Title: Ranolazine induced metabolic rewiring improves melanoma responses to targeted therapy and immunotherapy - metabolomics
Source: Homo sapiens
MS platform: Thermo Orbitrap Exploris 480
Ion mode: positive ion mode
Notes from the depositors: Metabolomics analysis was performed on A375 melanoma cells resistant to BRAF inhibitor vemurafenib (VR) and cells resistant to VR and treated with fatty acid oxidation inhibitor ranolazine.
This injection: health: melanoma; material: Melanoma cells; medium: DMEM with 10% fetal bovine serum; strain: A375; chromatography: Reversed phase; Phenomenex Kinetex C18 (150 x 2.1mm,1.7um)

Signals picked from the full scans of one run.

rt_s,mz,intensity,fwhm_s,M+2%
207,80.050,2.0e7,1,-
208,80.050,2.0e7,2,-
209,124.087,2.1e6,4,-
209,113.071,2.0e6,2,-
209,83.060,1.8e6,2,-
209,85.076,1.6e6,1,-
210,80.050,2.0e7,1,-
210,81.045,2.9e6,1,-
211,81.045,3.2e6,1,-
211,99.055,1.9e6,2,-
211,113.071,1.9e6,2,-
211,80.050,1.9e7,2,-
213,81.045,3.2e6,2,-
213,124.087,2.6e6,2,-
213,83.061,2.3e6,4,-
213,113.071,2.2e6,4,-
213,85.076,2.0e6,3,-
213,80.050,1.9e7,2,-
213,619.361,3.9e6,2,8
213,614.405,2.0e6,2,9
213,124.087,1.5e6,2,-
214,80.050,1.6e7,1,-
215,113.071,1.4e6,1,-
215,83.060,1.2e6,1,-
215,81.045,3.3e6,2,-
215,124.087,2.3e6,2,-
215,99.055,2.0e6,2,-
215,85.076,1.8e6,2,-
216,80.050,2.1e7,4,-
216,782.568,1.5e6,27,-
216,124.087,2.2e6,1,-
217,369.352,1.8e6,8,4
218,81.045,4.2e6,3,-
218,124.087,2.8e6,2,-
218,113.071,2.7e6,3,-
218,99.055,2.6e6,2,-
218,80.050,2.1e7,1,-
218,83.060,1.5e6,2,-
218,113.071,1.3e6,1,-
219,80.050,2.1e7,1,-
220,99.055,1.1e6,1,-
220,80.050,2.1e7,2,-
221,85.076,2.5e6,3,-
221,83.061,2.7e6,2,-
221,140.082,1.3e6,2,-
221,81.045,4.9e6,4,-
222,124.087,2.4e6,1,-
223,124.087,3.2e6,1,-
223,83.060,2.9e6,2,-
223,80.050,2.5e7,3,-
224,80.050,3.4e7,1,-
224,614.405,5.1e6,4,9
224,676.421,2.1e6,3,14
225,391.284,4.3e6,4,3
225,140.082,1.2e6,1,-
226,83.061,5.4e6,2,-
226,113.071,4.1e6,1,-
226,124.087,3.7e6,2,-
226,87.092,1.9e6,1,-
226,128.118,1.6e6,1,-
226,126.103,1.0e6,1,-
226,80.050,4.5e7,3,-
226,413.266,5.4e6,3,4
226,144.982,4.8e6,1,-
226,226.951,3.6e6,1,-
226,102.128,2.2e6,1,-
226,158.964,1.5e6,1,-
226,101.071,1.1e6,2,-
226,619.361,3.7e6,4,7
226,425.215,2.8e6,2,3
226,74.096,2.4e6,2,-
226,642.437,1.4e6,1,7
226,69.045,1.2e6,2,-
226,88.112,1.0e6,2,-
227,247.167,8.1e6,1,-
227,226.951,5.9e6,1,-
227,90.977,3.0e6,1,-
227,635.335,2.7e6,2,8
227,362.926,1.8e6,1,-
227,430.914,1.5e6,1,-
227,294.939,1.0e6,1,-
227,144.982,9.6e6,1,49
227,782.568,3.4e6,2,13
227,124.087,1.8e6,1,-
227,808.584,1.7e6,2,12
227,429.240,1.3e6,2,6
227,756.553,1.1e6,3,11
227,81.053,4.1e6,3,-
227,85.076,3.8e6,2,-
227,118.086,2.1e6,1,-
227,140.068,1.4e6,1,-
227,787.604,1.4e6,4,-
227,80.050,1.1e8,1,-
227,223.988,2.7e6,2,-
228,80.050,1.5e8,1,-
228,89.507,2.3e6,1,-
228,760.585,7.7e6,3,13
228,786.601,2.9e6,3,-
228,734.570,1.5e6,3,10
228,80.050,1.3e8,1,-
228,90.507,4.0e6,1,-
228,68.993,1.1e6,1,-
228,98.512,5.8e7,1,-
228,112.018,1.9e7,1,-
228,184.985,8.5e6,1,-
228,130.522,4.0e6,1,-
228,156.990,9.5e5,2,-
229,90.507,1.1e7,3,-
229,407.756,7.5e6,2,-
229,130.533,7.3e6,1,-
229,91.505,3.8e6,2,-
229,420.764,3.3e6,2,-
229,89.008,2.5e6,2,-
229,195.993,2.1e6,3,-
229,112.520,2.0e6,4,-
229,227.408,1.3e6,3,-
229,98.014,1.0e6,2,-
229,399.740,1.0e6,2,-
229,430.748,9.9e5,2,-
229,110.020,2.4e8,3,-
229,111.020,6.0e7,2,6
229,112.018,2.3e7,2,-
229,205.017,9.7e6,2,44
229,163.991,9.7e6,2,16
229,139.988,5.1e6,3,43
229,111.522,5.0e6,3,-
229,186.981,4.3e6,2,-
229,97.514,4.0e6,1,-
229,119.014,2.0e6,3,-
229,138.995,2.0e6,2,-
229,115.964,1.7e6,1,-
229,90.005,1.5e6,3,-
229,415.261,1.5e6,2,-
229,109.524,1.5e6,3,-
229,209.013,1.4e6,3,-
229,418.748,1.3e6,3,-
229,181.988,1.2e6,2,-
229,285.894,1.2e6,2,-
229,200.000,9.4e5,3,-
229,89.507,1.3e8,2,-
229,98.512,6.7e7,1,-
229,182.985,6.5e7,3,15
229,154.990,4.2e7,3,-
229,141.959,2.8e7,3,3
229,109.023,1.4e7,3,3
229,287.889,9.1e6,2,-
229,90.009,8.6e6,3,-
229,99.512,8.1e6,3,-
229,328.915,7.9e6,2,9
229,131.534,7.3e6,2,-
229,112.528,6.6e6,2,-
229,110.521,5.8e6,3,-
229,68.993,5.3e6,1,-
229,180.990,4.4e6,2,10
229,159.969,3.8e6,2,-
229,109.522,3.7e6,3,-
229,132.531,3.1e6,3,-
229,90.007,2.4e6,3,-
229,167.013,2.0e6,1,-
229,139.963,1.7e6,2,-
229,183.986,1.5e6,2,-
229,105.520,1.3e6,3,-
229,200.996,1.1e6,4,-
229,112.518,1.1e6,3,-
229,140.996,1.1e6,2,-
229,378.243,1.0e6,2,-
229,480.721,1.0e6,2,-
229,224.012,9.4e5,2,-
230,110.020,2.4e8,2,-
230,89.507,1.2e8,1,-
230,110.522,2.2e7,3,-
230,88.509,7.9e6,3,-
230,118.528,6.8e6,4,-
230,152.995,2.5e6,3,-
230,77.999,1.9e6,4,-
230,227.410,1.3e6,2,-
230,94.546,1.0e6,2,-
230,155.991,9.6e5,3,-
230,399.764,9.2e5,2,-
230,113.964,2.8e7,2,6
230,81.521,8.0e6,1,-
230,111.519,4.2e6,3,-
230,110.519,3.6e6,3,-
230,131.974,1.8e6,3,-
230,85.076,1.7e6,1,-
230,305.899,1.0e6,2,-
230,151.035,1.0e6,4,-
230,89.507,1.3e8,3,-
230,98.512,6.3e7,1,5
230,130.533,7.1e6,2,-
230,99.014,4.4e6,2,7
230,125.986,3.5e6,2,-
230,82.537,3.0e6,5,-
230,73.532,2.9e6,3,-
230,156.991,1.9e6,4,-
230,95.044,1.3e6,5,-
230,99.012,1.2e6,4,-
230,94.546,1.1e6,3,-
230,80.050,2.6e7,2,-
230,167.013,2.7e6,1,-
230,91.006,1.0e6,5,-
231,111.020,3.8e7,2,-
231,94.045,8.7e6,5,-
231,122.547,3.4e6,2,-
231,172.956,1.9e6,3,-
231,271.917,1.2e6,4,-
231,110.542,1.1e6,2,-
231,110.020,1.1e8,1,-
231,102.034,2.7e7,2,-
231,167.013,3.6e6,2,-
231,102.536,2.5e6,4,-
231,202.078,1.7e6,3,-
232,81.521,1.5e7,2,-
232,90.526,9.1e6,4,-
232,125.986,3.7e6,3,-
232,102.034,2.4e7,3,-
232,68.993,1.4e6,2,-
233,90.507,2.9e6,2,-
233,80.050,9.8e6,1,-
233,81.521,1.1e7,2,-
233,113.964,9.3e6,3,-
233,172.956,2.9e6,3,36
234,102.034,1.5e7,1,-
234,73.532,1.5e6,2,-
234,81.521,9.6e6,2,-
234,80.050,9.3e6,5,-
235,112.018,3.5e6,1,-
235,89.507,1.9e7,1,-
235,167.999,1.1e6,6,-
235,98.512,9.5e6,2,-
235,90.526,5.0e6,8,-
237,89.507,1.3e7,1,-
237,126.972,1.0e6,9,-
237,111.020,5.7e6,5,-
237,116.524,1.4e6,9,-
237,89.507,1.5e7,5,-
238,110.020,1.5e7,3,-
239,98.512,6.7e6,2,-
239,80.050,4.1e6,1,-
239,158.003,3.5e6,6,-
240,81.521,3.5e6,3,-
240,172.133,1.3e6,12,-
241,159.113,1.1e6,13,-
241,98.512,5.1e6,2,-
242,110.020,9.4e6,2,-
242,111.020,2.9e6,2,-
242,110.020,1.1e7,5,-
242,90.526,2.5e6,2,-
242,154.990,2.2e6,8,-
244,102.034,4.7e6,6,-
245,111.020,2.1e6,9,-
245,113.964,1.7e6,13,-
246,98.512,3.8e6,1,-
248,81.521,2.7e6,3,-
248,89.507,4.3e6,3,-
249,81.521,2.5e6,2,-
250,110.020,4.3e6,5,-
250,98.512,3.2e6,2,-
251,102.034,2.8e6,12,-
253,89.507,3.4e6,3,-
254,110.020,3.2e6,1,-
255,98.512,2.8e6,2,-
255,81.521,2.3e6,2,-
256,89.507,3.3e6,4,-
256,110.020,2.6e6,9,-
257,98.512,2.8e6,3,-
260,89.507,2.6e6,2,-
261,159.113,1.5e6,22,-
263,81.521,2.0e6,4,-
264,81.521,2.1e6,6,-
265,90.526,2.4e6,9,-
266,98.512,2.2e6,5,-
269,90.526,2.3e6,4,-
270,172.133,1.7e6,29,-
270,159.113,1.5e6,19,-
273,98.512,2.3e6,6,-
279,89.507,1.8e6,6,-
282,90.526,2.2e6,5,-
299,81.521,1.7e6,1,-
